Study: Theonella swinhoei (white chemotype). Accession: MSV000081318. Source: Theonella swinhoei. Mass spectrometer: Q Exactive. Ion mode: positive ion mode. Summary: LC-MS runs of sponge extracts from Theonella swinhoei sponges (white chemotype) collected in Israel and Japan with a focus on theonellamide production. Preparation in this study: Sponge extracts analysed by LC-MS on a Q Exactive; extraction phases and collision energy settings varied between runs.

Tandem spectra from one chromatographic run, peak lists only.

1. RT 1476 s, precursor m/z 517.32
146.9818 / 11; 149.0446 / 9; 167.0550 / 7; 203.0219 / 10; 213.1456 / 9; 231.0533 / 10; 253.1402 / 9; 299.0615 / 66; 309.2040 / 12; 313.2026 / 11; 329.1738 / 12; 344.9765 / 18; 357.2041 / 11; 386.9860 / 7; 401.1648 / 9; 401.2871 / 100; 417.2606 / 23; 515.3785 / 15

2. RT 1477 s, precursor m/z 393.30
113.0600 / 6; 143.8821 / 4; 149.0233 / 100; 150.0266 / 13; 167.0341 / 6; 199.1690 / 5; 227.2004 / 58; 228.2038 / 11; 231.0538 / 7; 251.0231 / 5; 269.0327 / 4; 281.1717 / 6; 303.1856 / 4; 313.1999 / 5; 313.2359 / 5; 365.0621 / 13; 380.0866 / 5; 393.2960 / 72

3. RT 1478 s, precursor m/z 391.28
149.0233 / 100; 150.0266 / 10; 167.0340 / 9; 225.0433 / 4; 227.2004 / 40; 228.2042 / 6; 231.0540 / 21; 249.0638 / 10; 269.0330 / 6; 286.0104 / 5; 287.0078 / 5; 299.1886 / 4; 313.2359 / 4; 317.1987 / 4; 329.1712 / 7; 356.0693 / 5; 357.0669 / 6; 389.2503 / 8

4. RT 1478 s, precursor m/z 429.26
146.1175 / 19; 231.0538 / 57; 249.0644 / 37; 299.1889 / 32; 309.2786 / 35; 311.1908 / 22; 311.2942 / 100; 312.2976 / 20; 313.2039 / 45; 317.1995 / 25; 324.3259 / 27; 326.3413 / 28; 329.1747 / 21; 331.2142 / 20; 339.2206 / 35; 341.2362 / 52; 413.0769 / 17; 429.2612 / 54

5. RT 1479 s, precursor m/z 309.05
100.9915 / 4; 128.9861 / 3; 146.9965 / 8; 149.0233 / 100; 150.0267 / 11; 165.0072 / 7; 173.0119 / 6; 177.0547 / 14; 191.0225 / 16; 197.0784 / 5; 209.0332 / 5; 237.0280 / 8; 250.1770 / 4

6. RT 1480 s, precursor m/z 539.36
227.2003 / 100; 228.2037 / 13; 253.1407 / 28; 254.1442 / 4; 309.2032 / 29; 310.2065 / 6; 461.2873 / 15

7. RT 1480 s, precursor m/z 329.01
98.9846 / 100; 174.9921 / 11; 176.9895 / 4; 217.0472 / 10; 313.2048 / 8

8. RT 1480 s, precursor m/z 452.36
199.1693 / 33; 227.2005 / 100; 228.2038 / 16; 231.0536 / 4; 251.0226 / 9; 269.0331 / 14; 309.2023 / 4; 313.2046 / 3; 393.2982 / 4; 394.3017 / 3

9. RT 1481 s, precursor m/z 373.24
129.0548 / 7; 231.0537 / 13; 249.0642 / 6; 268.2632 / 20; 268.9774 / 13; 285.0093 / 100; 285.1725 / 8; 286.0096 / 35; 287.0067 / 27; 299.0609 / 9; 303.1835 / 8; 313.2044 / 18; 331.2145 / 7; 343.0803 / 15; 355.0695 / 17; 356.0696 / 9; 357.0669 / 7; 358.1046 / 10

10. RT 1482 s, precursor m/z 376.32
203.0227 / 23; 227.2007 / 33; 231.0541 / 15; 233.1057 / 14; 245.0695 / 100; 263.0798 / 59; 285.1738 / 27; 287.0073 / 17; 288.0073 / 17; 303.1839 / 32; 305.1249 / 19; 313.2053 / 25; 314.2072 / 13; 333.2490 / 21; 344.0839 / 18; 374.1307 / 24; 374.3025 / 58; 376.3172 / 78

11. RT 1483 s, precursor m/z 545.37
169.0259 / 3; 177.1118 / 1; 231.0545 / 2; 309.2047 / 2; 311.1895 / 1; 313.2010 / 2; 329.1718 / 4; 331.2111 / 2; 389.2509 / 4; 401.1661 / 2; 419.1765 / 2; 445.3144 / 8; 447.2928 / 4; 453.1909 / 2; 463.2873 / 1; 505.3339 / 3; 543.2595 / 5; 545.3655 / 100

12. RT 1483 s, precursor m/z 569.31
227.2007 / 100; 228.2041 / 16; 309.2040 / 4; 313.2046 / 3; 411.1389 / 10; 427.3034 / 7; 489.3400 / 50; 490.3435 / 15; 551.2965 / 10; 567.3450 / 7; 569.3107 / 80

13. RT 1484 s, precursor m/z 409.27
139.0504 / 4; 149.0233 / 4; 199.1693 / 11; 227.2005 / 100; 228.2038 / 18; 250.1773 / 6; 251.0223 / 12; 269.0331 / 19; 313.2040 / 3; 319.1934 / 12; 321.2095 / 37; 337.2048 / 6; 339.2204 / 64; 407.2251 / 7

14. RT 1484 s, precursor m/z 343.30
98.9847 / 19; 114.0918 / 3; 133.0860 / 16; 174.9920 / 12; 177.1124 / 5; 226.2165 / 6; 240.2320 / 100; 241.2354 / 17; 285.1734 / 10; 299.1887 / 10; 303.1836 / 8; 313.2050 / 9; 317.1999 / 9; 327.2241 / 5; 331.2150 / 5; 341.2326 / 5; 341.3591 / 4

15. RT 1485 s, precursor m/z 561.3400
172.0941 / 3; 174.0720 / 1; 175.0746 / 1; 253.1407 / 7; 254.1447 / 1; 309.2029 / 2; 311.1873 / 1; 313.2040 / 1; 329.1728 / 2; 339.2188 / 1; 345.2026 / 1; 445.3129 / 13; 461.2870 / 3; 463.2631 / 1; 521.3065 / 1; 559.5132 / 1; 561.3387 / 100

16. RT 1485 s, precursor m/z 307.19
146.9964 / 5; 149.0233 / 100; 150.0266 / 9; 165.0069 / 5; 173.0121 / 4; 177.0545 / 17; 191.0226 / 12; 197.0783 / 6; 209.0331 / 4; 237.0279 / 7; 305.1569 / 6

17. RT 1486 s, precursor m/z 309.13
100.9913 / 4; 146.9965 / 5; 149.0233 / 100; 150.0266 / 12; 165.0069 / 6; 173.0120 / 4; 177.0546 / 16; 191.0226 / 12; 197.0784 / 5; 209.0340 / 3; 237.0279 / 6; 250.1767 / 4; 309.1309 / 24

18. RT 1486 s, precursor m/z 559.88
157.1220 / 6; 172.0943 / 10; 173.0595 / 5; 175.1327 / 11; 231.0536 / 8; 253.1409 / 100; 254.1446 / 15; 309.2035 / 10; 313.2037 / 5; 329.1716 / 34; 330.1746 / 9; 331.2198 / 6; 394.2979 / 6; 395.3026 / 5; 405.2258 / 12; 463.2671 / 15; 519.2932 / 3; 521.3082 / 12

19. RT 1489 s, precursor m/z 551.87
175.1329 / 27; 227.2004 / 73; 244.2634 / 100; 245.2669 / 20; 266.1725 / 39; 281.1688 / 20; 309.2035 / 31; 310.1889 / 19; 313.2011 / 26; 331.2096 / 23; 389.2506 / 51; 447.2921 / 51; 463.2648 / 23; 473.3440 / 34; 505.3336 / 35; 549.3447 / 52; 550.3505 / 36; 551.8647 / 65

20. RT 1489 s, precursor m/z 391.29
149.0234 / 100; 150.0267 / 9; 167.0339 / 7; 199.1695 / 5; 227.2004 / 48; 228.2040 / 8; 231.0538 / 20; 249.0634 / 9; 251.0223 / 4; 269.0330 / 5; 286.0096 / 5; 287.0076 / 5; 291.1248 / 5; 313.2364 / 4; 329.1734 / 5; 356.0699 / 5; 357.0678 / 5; 389.2495 / 5

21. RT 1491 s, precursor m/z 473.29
177.0885 / 31; 191.0225 / 10; 207.1004 / 16; 231.0538 / 35; 244.2634 / 63; 249.0641 / 17; 253.1408 / 20; 293.1783 / 21; 295.1987 / 14; 311.1890 / 46; 313.2046 / 100; 331.2150 / 47; 339.2198 / 18; 341.2361 / 34; 357.2612 / 27; 394.2998 / 10; 401.1676 / 11; 473.2870 / 61

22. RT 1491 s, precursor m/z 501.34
169.0261 / 5; 177.1122 / 2; 231.0530 / 2; 309.2030 / 3; 313.2046 / 2; 321.2093 / 5; 323.2253 / 2; 329.1711 / 2; 339.2207 / 9; 341.2385 / 5; 394.2990 / 3; 401.1695 / 2; 401.2875 / 7; 409.1680 / 3; 419.1776 / 2; 499.2314 / 3; 499.3801 / 2; 501.3394 / 100

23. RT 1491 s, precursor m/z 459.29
133.0861 / 8; 146.1176 / 4; 169.0259 / 9; 172.0942 / 12; 231.0536 / 9; 236.1491 / 21; 299.1887 / 7; 311.1906 / 4; 313.2046 / 14; 317.1998 / 5; 327.2209 / 4; 329.1732 / 5; 331.2147 / 7; 352.3571 / 4; 357.2604 / 7; 442.3524 / 9; 457.3133 / 56; 459.2923 / 100

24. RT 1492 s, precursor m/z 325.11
98.9846 / 100; 149.0233 / 11; 174.9921 / 17

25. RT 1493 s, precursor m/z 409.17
149.0233 / 7; 199.1693 / 23; 227.2005 / 100; 228.2038 / 17; 251.0226 / 6; 269.0330 / 8; 319.1938 / 5; 321.2094 / 13; 339.2203 / 23

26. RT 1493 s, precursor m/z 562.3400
169.0260 / 15; 172.0943 / 6; 177.1119 / 5; 213.0516 / 5; 253.1405 / 6; 254.1430 / 3; 257.0771 / 5; 301.1024 / 4; 309.2033 / 7; 329.1732 / 2; 330.1738 / 3; 445.3133 / 31; 446.3148 / 7; 461.2873 / 6; 463.2647 / 3; 521.3067 / 4; 547.3243 / 11; 562.3424 / 100

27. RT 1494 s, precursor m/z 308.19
149.0233 / 100; 150.0266 / 10; 177.0545 / 17; 191.0226 / 6

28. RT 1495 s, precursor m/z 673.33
227.2005 / 100; 228.2038 / 17; 515.1652 / 3; 531.3293 / 3; 593.3665 / 29; 594.3697 / 10; 595.3690 / 5; 655.3211 / 6; 673.3306 / 36

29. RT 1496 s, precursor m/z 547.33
157.1221 / 5; 169.0260 / 10; 175.1330 / 9; 177.1129 / 4; 233.1746 / 5; 293.1780 / 3; 298.9605 / 3; 309.2014 / 4; 311.1887 / 8; 313.2055 / 3; 329.1703 / 5; 339.2203 / 4; 401.1662 / 6; 445.3123 / 11; 545.3663 / 100

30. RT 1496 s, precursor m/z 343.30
98.9846 / 20; 114.0916 / 4; 133.0650 / 4; 133.0860 / 11; 135.0806 / 4; 174.9921 / 11; 179.1064 / 3; 240.2320 / 100; 241.2354 / 18; 285.1729 / 6; 299.1890 / 7; 303.1840 / 5; 313.2052 / 5; 317.1986 / 6; 341.3600 / 5

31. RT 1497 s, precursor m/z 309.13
149.0233 / 100; 150.0267 / 12; 177.0546 / 16; 191.0226 / 4; 309.1308 / 14

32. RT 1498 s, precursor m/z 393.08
149.0233 / 100; 150.0267 / 11; 167.0339 / 8; 199.1691 / 14; 227.2004 / 23; 228.2042 / 4

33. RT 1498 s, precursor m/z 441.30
133.0861 / 77; 157.0836 / 50; 177.1124 / 21; 203.0222 / 17; 227.2006 / 22; 228.2040 / 27; 293.1785 / 29; 309.2035 / 85; 311.1891 / 63; 313.2035 / 29; 315.1576 / 16; 321.2099 / 24; 329.1716 / 46; 339.2202 / 49; 341.2359 / 70; 394.3000 / 24; 401.1671 / 30; 441.2984 / 100

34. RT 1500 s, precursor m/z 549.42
157.1223 / 30; 169.0262 / 21; 175.1329 / 58; 233.1746 / 25; 244.2636 / 44; 281.1682 / 29; 309.2000 / 26; 310.1890 / 29; 311.1874 / 26; 313.2036 / 31; 389.2504 / 25; 405.2220 / 21; 445.3147 / 20; 447.2931 / 30; 463.2660 / 21; 521.3094 / 22; 547.2544 / 21; 547.3308 / 100

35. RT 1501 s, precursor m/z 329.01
98.9846 / 100; 174.9921 / 10; 176.9890 / 4; 217.0472 / 9; 313.2044 / 9

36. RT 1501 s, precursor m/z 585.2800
227.2004 / 100; 228.2038 / 17; 309.2031 / 3; 505.3135 / 17; 506.3169 / 5

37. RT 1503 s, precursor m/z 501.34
169.0261 / 8; 177.1125 / 2; 231.0529 / 2; 270.3145 / 2; 309.2030 / 2; 313.2038 / 3; 321.2094 / 4; 339.2207 / 8; 341.2372 / 5; 394.3002 / 2; 401.1664 / 3; 401.2870 / 7; 409.1666 / 2; 419.1795 / 2; 441.2932 / 2; 499.2302 / 3; 499.3776 / 2; 501.3392 / 100

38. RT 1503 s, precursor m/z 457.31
133.0861 / 10; 135.0805 / 7; 169.0261 / 10; 170.0963 / 5; 171.0993 / 5; 172.0942 / 12; 228.2323 / 4; 295.1702 / 4; 309.2041 / 4; 311.1891 / 5; 313.2038 / 5; 327.2201 / 5; 339.2225 / 5; 341.2356 / 4; 352.3570 / 7; 355.1918 / 6; 357.2607 / 7; 457.3132 / 100

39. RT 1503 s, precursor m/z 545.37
169.0261 / 4; 177.0545 / 2; 227.2006 / 2; 309.2026 / 3; 311.1880 / 2; 313.2037 / 3; 329.1718 / 3; 331.2102 / 2; 389.2492 / 4; 401.1663 / 5; 419.1775 / 2; 445.3146 / 7; 447.2937 / 5; 453.1921 / 2; 463.2870 / 2; 505.3321 / 3; 543.2549 / 4; 545.3658 / 100

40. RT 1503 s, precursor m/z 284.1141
57.0707 / 4; 71.0863 / 3; 88.0221 / 100; 90.0179 / 4; 119.9939 / 21; 128.1072 / 9; 156.1019 / 14

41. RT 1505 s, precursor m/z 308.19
149.0233 / 100; 150.0265 / 10; 177.0545 / 16; 191.0224 / 4

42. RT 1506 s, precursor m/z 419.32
132.1020 / 17; 135.0029 / 19; 149.0233 / 100; 227.2004 / 52; 231.0538 / 15; 245.0693 / 18; 247.0258 / 11; 285.1733 / 20; 301.1447 / 12; 303.1837 / 18; 313.2039 / 37; 329.1701 / 13; 331.2153 / 16; 333.2495 / 11; 360.3231 / 22; 401.1669 / 19; 417.2094 / 17; 417.2608 / 55

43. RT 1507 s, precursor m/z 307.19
122.0813 / 4; 149.0232 / 100; 150.0266 / 10; 157.0858 / 4; 158.0892 / 3; 177.0545 / 18; 191.0228 / 3; 305.2867 / 6

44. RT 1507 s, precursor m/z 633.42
177.1124 / 1; 217.0476 / 2; 227.2005 / 2; 228.2042 / 1; 244.2634 / 1; 283.2634 / 1; 309.2036 / 8; 311.1912 / 1; 313.2049 / 3; 329.1721 / 19; 331.2141 / 1; 339.2206 / 1; 394.3017 / 2; 413.2661 / 1; 533.3658 / 2; 551.3438 / 3; 631.3071 / 4; 633.4188 / 100

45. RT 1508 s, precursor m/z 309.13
149.0233 / 100; 150.0266 / 11; 165.0072 / 3; 177.0546 / 15; 191.0226 / 5; 197.0784 / 3; 309.1304 / 21

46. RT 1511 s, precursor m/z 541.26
227.2004 / 100; 228.2038 / 17; 253.1407 / 18; 254.1449 / 4; 309.2031 / 17; 310.2062 / 3; 447.2919 / 3; 461.2872 / 18; 462.2903 / 5; 541.2521 / 61

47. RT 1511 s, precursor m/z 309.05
100.9914 / 3; 146.9965 / 6; 149.0233 / 100; 150.0267 / 12; 165.0071 / 6; 173.0119 / 4; 177.0546 / 15; 191.0225 / 11; 197.0786 / 5; 237.0277 / 5; 250.1773 / 4

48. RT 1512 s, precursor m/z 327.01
98.9846 / 100; 174.9920 / 12; 217.0473 / 9

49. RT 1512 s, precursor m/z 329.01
98.9846 / 100; 174.9920 / 11; 176.9893 / 4; 217.0470 / 10; 313.2042 / 11

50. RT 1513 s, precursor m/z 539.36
227.2004 / 100; 228.2037 / 12; 253.1407 / 24; 254.1447 / 4; 309.2032 / 23; 310.2066 / 5; 461.2871 / 18

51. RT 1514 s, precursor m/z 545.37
169.0262 / 2; 227.2007 / 1; 231.0536 / 1; 245.0688 / 1; 309.2033 / 2; 313.2039 / 2; 329.1720 / 3; 331.2112 / 2; 389.2507 / 3; 401.1667 / 3; 419.1754 / 2; 445.3149 / 8; 447.2940 / 3; 453.1913 / 2; 463.2911 / 2; 505.3350 / 2; 543.2577 / 4; 545.3658 / 100

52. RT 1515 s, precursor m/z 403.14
187.1116 / 4; 245.0695 / 8; 263.0801 / 4; 283.2630 / 41; 284.2664 / 10; 295.1933 / 10; 299.1886 / 6; 313.2048 / 53; 314.2082 / 11; 317.1995 / 4; 331.2152 / 18; 341.2369 / 5; 373.0916 / 38; 374.0956 / 8; 388.1150 / 19; 389.1182 / 4; 401.2876 / 100; 403.1388 / 51

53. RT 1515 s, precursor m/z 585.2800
227.2005 / 100; 228.2038 / 19; 288.2891 / 4; 309.2028 / 4; 427.1121 / 4; 505.3138 / 25; 506.3171 / 7; 567.2699 / 3; 583.3942 / 23; 585.2718 / 59

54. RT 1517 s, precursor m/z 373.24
129.0547 / 11; 231.0536 / 21; 245.0696 / 10; 249.0644 / 9; 268.2631 / 29; 268.9774 / 14; 285.0093 / 100; 285.1732 / 12; 286.0097 / 36; 287.0069 / 27; 303.1837 / 11; 313.2045 / 26; 331.2148 / 9; 343.0807 / 27; 355.0699 / 15; 356.0699 / 9; 358.1047 / 18; 371.2402 / 38

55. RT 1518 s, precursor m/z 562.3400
169.0262 / 9; 172.0943 / 10; 175.0750 / 3; 175.1330 / 4; 177.1119 / 4; 213.0521 / 3; 253.1409 / 9; 254.1445 / 5; 257.0778 / 3; 301.1016 / 3; 309.2036 / 9; 311.1878 / 3; 329.1714 / 4; 445.3133 / 31; 446.3167 / 7; 461.2894 / 8; 547.3234 / 5; 562.3423 / 100

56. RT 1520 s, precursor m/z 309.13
100.9914 / 5; 128.9860 / 4; 146.9964 / 7; 149.0234 / 100; 150.0267 / 11; 165.0070 / 9; 173.0124 / 7; 177.0546 / 15; 191.0226 / 16; 197.0786 / 6; 209.0332 / 6; 219.0178 / 3; 221.0331 / 3; 237.0282 / 8; 239.0435 / 3; 250.1780 / 6; 293.1784 / 4; 309.1306 / 42

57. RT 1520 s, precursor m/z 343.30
98.9847 / 17; 114.0916 / 3; 133.0861 / 18; 174.9922 / 10; 203.0219 / 4; 226.2165 / 5; 240.2321 / 100; 241.2353 / 18; 285.1739 / 10; 299.1886 / 11; 300.1473 / 4; 303.1831 / 9; 313.2049 / 9; 317.2003 / 8; 327.2254 / 4; 331.2163 / 4; 341.2327 / 4; 341.2720 / 5

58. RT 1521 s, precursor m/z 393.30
113.0606 / 5; 149.0234 / 100; 150.0267 / 11; 167.0344 / 7; 227.2006 / 34; 228.2038 / 6; 231.0540 / 7; 245.0702 / 5; 269.0336 / 5; 281.1707 / 9; 303.1861 / 3; 309.2029 / 4; 313.2051 / 5; 313.2364 / 6; 365.0633 / 20; 380.0850 / 5; 391.3017 / 5; 393.2956 / 70

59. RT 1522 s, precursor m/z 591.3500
172.0940 / 3; 253.1408 / 37; 254.1441 / 6; 285.0088 / 5; 309.2032 / 9; 355.0687 / 4; 489.3397 / 9; 490.3424 / 3; 589.3140 / 4; 589.3924 / 100; 591.3582 / 51

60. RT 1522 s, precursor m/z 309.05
100.9914 / 5; 128.9862 / 4; 146.9963 / 8; 149.0233 / 100; 150.0268 / 11; 165.0068 / 10; 173.0123 / 7; 177.0546 / 15; 191.0224 / 18; 197.0782 / 7; 209.0328 / 6; 221.0328 / 3; 237.0282 / 8; 250.1775 / 7; 293.1781 / 4
